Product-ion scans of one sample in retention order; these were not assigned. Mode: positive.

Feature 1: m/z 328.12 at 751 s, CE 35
165.29 28
166.04 403
249.00 245
275.19 47
293.00 430
310.21 165
310.92 999

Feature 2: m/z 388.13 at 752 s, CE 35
122.06 56
140.16 21
302.18 54
344.25 999

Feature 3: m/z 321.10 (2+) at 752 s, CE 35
130.07 693
171.28 30
191.10 39
193.09 24
225.22 26
231.04 40
238.72 50
247.65 60
256.66 819
257.28 33
271.16 24
275.09 51
276.09 74
276.90 42
280.51 46
289.69 225
290.34 20
303.17 87
304.07 22
312.57 543
313.28 57
383.22 999
384.16 54
405.20 26
423.15 106
512.15 678
513.28 76
534.17 20
552.24 129

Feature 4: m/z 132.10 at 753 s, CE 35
86.01 999
87.10 87

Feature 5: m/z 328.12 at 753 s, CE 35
165.14 28
166.12 332
249.02 344
275.16 53
293.04 470
310.33 240
310.95 999

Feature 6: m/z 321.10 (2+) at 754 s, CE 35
130.01 717
171.15 23
191.07 23
193.10 22
198.02 24
231.17 26
238.62 61
247.68 70
256.69 947
275.07 58
276.28 55
277.17 27
280.62 63
289.64 202
302.39 36
303.27 92
312.54 576
313.22 35
383.14 999
384.27 55
405.11 25
423.10 104
494.29 40
512.21 813
513.28 62
534.09 27
552.25 123

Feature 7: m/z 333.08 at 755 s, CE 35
229.11 65
247.20 53
271.19 57
289.17 999

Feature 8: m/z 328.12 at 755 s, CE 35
166.15 118
249.00 206
275.21 34
292.98 356
310.82 999

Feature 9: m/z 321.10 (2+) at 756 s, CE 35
130.06 745
171.18 21
191.12 30
225.12 32
231.18 46
238.55 40
247.64 94
256.70 902
271.33 25
275.15 36
276.45 67
280.55 50
289.71 210
302.21 23
303.27 71
311.55 21
312.55 545
313.29 34
383.20 999
384.21 37
405.20 35
423.14 114
494.14 23
512.21 683
513.26 39
552.21 125

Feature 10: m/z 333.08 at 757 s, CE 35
229.16 42
247.10 62
271.24 67
289.11 999

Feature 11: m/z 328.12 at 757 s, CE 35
166.12 70
249.03 85
275.14 52
293.00 354
309.41 21
310.87 999

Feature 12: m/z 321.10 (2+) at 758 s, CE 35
130.02 799
171.18 36
191.19 31
231.14 42
238.60 75
247.65 54
256.68 900
257.29 45
271.44 32
275.14 51
276.30 44
280.61 57
289.68 227
302.40 37
303.26 106
312.56 545
313.35 23
383.20 999
384.22 37
405.12 34
423.20 95
494.23 30
512.21 791
513.28 53
552.30 138

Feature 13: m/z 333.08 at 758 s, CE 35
227.11 22
247.19 49
271.09 50
289.16 999

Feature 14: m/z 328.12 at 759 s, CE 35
166.10 28
275.08 55
293.03 366
310.89 999

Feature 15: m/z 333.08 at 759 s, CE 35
227.08 25
247.10 58
271.11 52
289.19 999

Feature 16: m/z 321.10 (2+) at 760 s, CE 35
129.97 715
171.22 35
191.13 28
193.14 25
198.28 21
231.10 38
238.63 37
247.61 64
256.73 932
275.03 62
276.05 23
276.91 48
280.61 60
289.69 201
292.62 21
302.41 30
303.21 108
304.22 22
312.46 612
313.18 36
383.20 999
384.37 43
405.09 24
423.15 110
494.40 38
512.16 687
513.16 54
534.08 25
552.24 162

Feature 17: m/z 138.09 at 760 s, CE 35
121.19 999

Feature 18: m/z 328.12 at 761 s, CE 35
275.23 44
293.00 374
310.86 999

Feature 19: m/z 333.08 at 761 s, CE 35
227.17 22
247.12 59
271.18 54
289.17 999

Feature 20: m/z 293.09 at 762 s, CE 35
127.00 40
171.05 34
230.97 76
247.05 73
257.19 26
275.04 999

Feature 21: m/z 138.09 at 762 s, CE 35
121.07 999

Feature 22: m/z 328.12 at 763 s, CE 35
166.10 34
275.09 48
293.01 373
310.90 999

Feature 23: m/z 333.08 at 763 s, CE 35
247.17 61
271.26 58
289.22 999

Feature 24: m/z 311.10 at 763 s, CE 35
275.11 300
292.37 111
293.00 999

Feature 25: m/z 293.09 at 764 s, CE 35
127.01 43
171.05 32
231.02 81
247.11 109
264.73 30
275.12 999

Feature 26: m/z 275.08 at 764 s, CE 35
127.08 28
131.05 114
139.08 37
141.15 34
153.04 110
157.07 26
169.11 28
171.13 129
187.20 23
231.14 173
239.05 31
257.15 999

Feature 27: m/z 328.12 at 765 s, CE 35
166.13 246
275.11 53
292.97 356
310.90 999

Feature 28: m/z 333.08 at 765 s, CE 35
227.26 28
247.14 55
271.25 55
289.16 999

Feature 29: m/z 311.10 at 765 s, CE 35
247.09 24
265.14 23
275.10 273
292.37 101
293.01 999

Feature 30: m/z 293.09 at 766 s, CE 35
127.02 40
171.03 33
230.98 93
247.11 265
263.25 24
264.36 35
265.00 39
275.11 999
276.25 29
277.26 28
284.24 26

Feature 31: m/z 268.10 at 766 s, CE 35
136.04 999

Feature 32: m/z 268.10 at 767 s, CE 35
136.00 999
137.00 69

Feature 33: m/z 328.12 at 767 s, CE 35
166.14 999
275.14 36
293.00 268
310.92 605

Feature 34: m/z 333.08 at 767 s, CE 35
227.11 23
247.19 61
271.12 50
289.20 999

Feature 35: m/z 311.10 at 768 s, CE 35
229.29 35
251.18 36
253.25 22
265.13 61
275.07 253
281.23 26
293.02 999
294.09 53

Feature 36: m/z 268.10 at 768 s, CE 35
136.02 999
137.07 58

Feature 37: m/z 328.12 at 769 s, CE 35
165.17 47
166.08 999
275.13 35
293.08 226
310.88 535

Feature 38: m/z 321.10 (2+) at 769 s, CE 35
130.12 687
171.07 21
193.06 29
225.09 26
231.09 34
238.69 71
247.57 64
256.69 999
271.34 23
275.16 93
276.42 51
280.60 60
289.66 227
302.38 41
303.17 100
304.09 39
312.12 184
312.78 388
383.25 950
384.31 27
405.31 22
423.25 107
512.17 691
513.24 27
534.30 21
552.23 125

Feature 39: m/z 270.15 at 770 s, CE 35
136.07 439
137.06 123
251.52 37
252.87 999

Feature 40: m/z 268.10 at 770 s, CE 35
136.02 999
137.03 62
150.10 23
250.31 26
251.11 31

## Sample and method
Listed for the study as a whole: Medicago truncatula, blank sample
Acquired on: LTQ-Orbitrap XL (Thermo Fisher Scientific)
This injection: cultivar: Jemalong A17; organism: Medicago truncatula; treatment: 18O-labeled; tissue: shoot
Dataset: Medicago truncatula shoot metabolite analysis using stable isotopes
